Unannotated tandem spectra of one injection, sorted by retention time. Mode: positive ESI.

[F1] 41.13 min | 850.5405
184.1252 10
287.1261 27
566.3801 25
567.7803 11
568.4855 11
665.8833 22
701.9038 12
763.7449 100
765.5342 37
766.5505 12
787.5643 14
788.5692 11
789.3069 13
790.7812 29
791.8890 28
807.7371 17
814.7128 18
816.9164 14
832.7804 82
833.7056 18
838.7639 11
841.3859 9

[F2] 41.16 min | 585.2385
340.1720 14
566.6257 2
567.6581 28
568.4153 100
569.3557 2

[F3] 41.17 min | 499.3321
387.2082 13
443.2706 100
499.3335 17

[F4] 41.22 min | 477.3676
109.1271 15
151.1371 15
165.1677 7
225.2842 14
308.6698 7
309.3853 10
337.3759 8
338.1361 8
357.4160 14
365.3957 18
374.3264 14
376.4634 14
389.6973 11
391.6977 15
399.3727 10
418.5050 10
432.8140 13
435.4628 8
445.6819 11
449.4669 7
460.4828 100
468.7185 7

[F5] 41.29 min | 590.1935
235.2510 3
447.4427 4
477.6509 4
514.4615 3
518.6213 3
527.7401 6
528.9438 4
529.8986 13
530.5892 4
531.6144 9
532.5541 10
543.6470 4
544.6328 4
545.6592 4
554.6872 3
557.6606 4
564.4921 4
571.7084 46
572.6539 60
573.5518 100
574.4421 6
581.8620 4

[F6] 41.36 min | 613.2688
355.1860 36
356.2212 64
357.2025 100
358.1956 96
374.3002 11
417.2879 7
488.5793 64
489.7193 30
493.5063 9
496.8220 8
508.6850 9
509.8405 7
552.9749 9
553.6317 7
555.5458 19
557.4970 26
568.5657 15
577.6085 14
580.3478 13
594.8625 43
595.8171 77
596.7573 16

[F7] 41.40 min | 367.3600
95.0846 3
157.1391 2
167.1589 2
171.1587 3
177.2291 3
181.2114 2
185.2268 4
227.1780 6
237.2769 2
265.2514 2
307.2553 4
308.3016 2
311.3890 10
321.3677 4
325.3754 6
331.3997 14
349.4271 100

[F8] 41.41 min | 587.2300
211.2303 12
213.2663 8
245.2329 3
255.2143 3
277.3479 2
341.1930 4
342.1959 9
469.7018 4
500.5157 4
524.4047 5
525.6686 3
526.8739 4
528.7077 3
529.5277 9
531.4003 8
547.8965 4
551.7054 5
553.6127 3
568.8340 14
569.6723 50
570.4252 100
579.3480 3

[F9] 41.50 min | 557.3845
413.4214 4
431.6615 9
482.4998 7
483.5249 6
485.4739 5
493.5549 7
496.6975 11
497.6941 7
498.7056 10
499.6512 18
501.5786 15
510.9516 5
511.6588 9
512.5491 18
521.6285 9
522.3901 6
538.6893 28
539.6582 100
540.4856 42
541.2604 7
548.2926 5
549.1823 9

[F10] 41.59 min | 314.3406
123.9119 39
157.1075 27
192.8529 5
196.0344 17
197.2338 20
222.1033 5
230.7642 8
254.0775 100
259.0711 12
267.1070 23
268.2245 21
293.1780 7
301.2775 6

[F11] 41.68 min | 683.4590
225.2668 5
349.4277 5
400.4149 5
429.2951 7
494.7468 4
500.4109 6
532.6351 5
552.8058 13
559.7246 5
563.7477 10
607.7157 8
623.8659 18
624.6793 100
625.7589 13
638.7182 8
647.9529 7
648.7800 6
650.0776 5
664.8057 10
665.7502 40
666.4324 22
672.3540 4

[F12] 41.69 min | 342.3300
97.0265 23
163.0229 30
188.0635 26
195.2361 28
226.2426 55
227.2762 100
235.1368 32
263.0741 38
266.1073 76
283.3275 53
295.3476 64
305.7640 79

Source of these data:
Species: Homo sapiens
Acquired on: LTQ Orbitrap Velos
Preparation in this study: MPLEx chloroform/methanol extraction of cell monolayers; lipid (organic) phase analysed by LC-MS/MS on an LTQ Orbitrap Velos, positive mode, HSS T3 column.
Study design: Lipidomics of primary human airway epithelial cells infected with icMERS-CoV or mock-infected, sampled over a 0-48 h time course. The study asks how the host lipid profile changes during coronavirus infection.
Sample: time: 12 h; treatment: icMERS-CoV infection; method: lipidomics LC-MS/MS positive mode, HSS T3 column, LTQ Orbitrap Velos; material: primary human airway epithelial cells
Study: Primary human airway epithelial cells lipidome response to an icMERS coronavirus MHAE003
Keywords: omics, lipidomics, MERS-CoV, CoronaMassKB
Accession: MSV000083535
